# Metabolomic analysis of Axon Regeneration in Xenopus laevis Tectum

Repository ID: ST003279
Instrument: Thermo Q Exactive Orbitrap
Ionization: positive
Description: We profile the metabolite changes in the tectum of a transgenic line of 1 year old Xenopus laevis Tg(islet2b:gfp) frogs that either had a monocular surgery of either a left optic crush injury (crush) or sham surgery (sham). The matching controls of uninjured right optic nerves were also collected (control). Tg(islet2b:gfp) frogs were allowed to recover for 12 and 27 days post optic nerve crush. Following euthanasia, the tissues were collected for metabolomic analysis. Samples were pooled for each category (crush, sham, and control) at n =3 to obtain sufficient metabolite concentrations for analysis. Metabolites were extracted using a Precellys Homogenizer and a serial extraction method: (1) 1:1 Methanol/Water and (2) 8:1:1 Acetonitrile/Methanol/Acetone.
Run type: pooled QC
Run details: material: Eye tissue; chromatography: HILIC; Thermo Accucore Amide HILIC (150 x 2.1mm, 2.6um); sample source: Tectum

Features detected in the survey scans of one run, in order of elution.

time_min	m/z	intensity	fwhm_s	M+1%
2.18	382.3666	8.9e4	9	-
2.18	743.4509	8.8e4	18	-
2.18	178.1069	8.4e4	13	-
2.18	113.0709	8.4e4	51	-
2.18	186.1847	8.0e4	15	-
2.18	258.2055	7.8e4	14	-
2.18	286.2366	7.5e4	7	-
2.18	67.5974	7.4e4	22	-
2.18	367.2943	7.2e4	9	-
2.18	319.2816	7.2e4	20	-
2.18	307.0917	7.0e4	29	-
2.18	484.1671	6.8e4	7	-
2.18	798.5049	6.5e4	15	-
2.18	225.1452	6.1e4	17	-
2.18	176.0912	6.0e4	49	-
2.18	102.0663	6.0e4	43	-
2.18	149.0917	5.7e4	7	-
2.23	87.0556	1.1e5	69	-
2.23	136.0583	1.0e5	17	-
2.25	119.0853	1.3e5	7	-
2.25	136.0650	7.9e4	8	-
2.25	326.2161	6.7e4	38	-
2.25	251.2038	6.6e4	86	-
2.30	105.1104	6.9e5	9	-
2.30	79.9901	5.6e5	4	-
2.30	87.1001	4.2e5	4	-
2.30	717.3643	9.0e4	14	-
2.30	553.3117	8.4e4	21	-
2.31	753.5157	5.1e4	13	-
2.33	84.0578	6.3e5	9	8
2.33	83.0566	2.1e5	8	-
2.33	83.0686	1.1e5	19	-
2.33	698.4401	7.9e4	16	-
2.33	192.1224	6.7e4	46	-
2.33	80.0373	5.6e4	39	-
2.33	83.0753	5.3e4	16	-
2.35	149.0818	1.6e5	124	-
2.35	271.1152	9.7e4	15	-
2.35	440.2661	9.7e4	55	-
2.37	388.3924	3.2e5	24	43
2.37	119.0853	2.3e5	8	-
2.37	332.3401	1.6e5	6	-
2.37	301.2919	1.1e5	26	-
2.37	328.3198	1.1e5	27	-
2.37	332.3192	1.0e5	12	-
2.37	697.9521	8.9e4	5	-
2.37	367.2941	8.1e4	24	-
2.37	824.4817	7.6e4	28	-
2.37	719.4635	7.3e4	49	114
2.37	75.0939	6.4e4	36	-
2.37	781.4589	6.1e4	28	-
2.37	163.1224	5.4e4	10	-
2.37	564.6422	5.2e4	13	-
2.37	145.1695	5.2e4	19	-
2.37	468.3877	5.1e4	13	-
2.38	740.4613	4.0e5	23	39
2.38	327.3804	1.2e5	20	-
2.42	304.2472	6.4e4	51	-
2.44	95.0622	6.8e4	5	-
2.44	87.7050	5.6e4	14	-
2.47	94.0654	7.5e4	48	-
2.49	125.0707	5.3e4	14	-
2.52	300.2886	4.8e5	30	-
2.52	119.0853	2.0e5	10	-
2.52	332.3195	1.3e5	15	-
2.54	312.2157	5.4e4	10	-
2.56	205.1428	6.9e4	52	-
2.58	151.0961	5.2e4	31	-
2.59	244.1899	1.2e5	27	-
2.59	284.3408	8.8e4	13	-
2.59	342.2627	6.8e4	21	-
2.59	401.2605	6.0e4	10	-
2.59	318.2177	5.9e4	10	-
2.61	298.3457	8.0e5	21	21
2.61	374.3404	7.2e5	19	27
2.61	88.1124	6.7e5	5	-
2.61	326.3769	4.1e5	24	-
2.61	354.4081	3.6e5	16	28
2.61	336.2360	3.0e5	20	-
2.61	784.4876	2.8e5	27	61
2.61	87.1001	2.7e5	4	-
2.61	284.3218	2.4e5	21	-
2.61	284.3384	2.2e5	10	-
2.61	312.2885	2.0e5	5	-
2.61	376.3560	1.9e5	6	23
2.61	91.0544	1.9e5	23	-
2.61	330.3143	1.6e5	10	-
2.61	167.0923	1.4e5	15	-
2.61	296.2937	1.3e5	8	-
2.61	776.5485	1.3e5	9	-
2.61	388.3196	1.1e5	12	-
2.61	313.3645	1.0e5	6	-
2.61	101.1075	9.8e4	9	-
2.61	168.1571	9.7e4	3	-
2.61	336.2423	7.2e4	17	-
2.61	362.2464	6.3e4	22	-
2.61	146.9799	6.2e4	16	-
2.61	155.1440	5.9e4	6	-
2.61	140.1259	5.2e4	12	-
2.63	92.9455	6.9e4	8	-
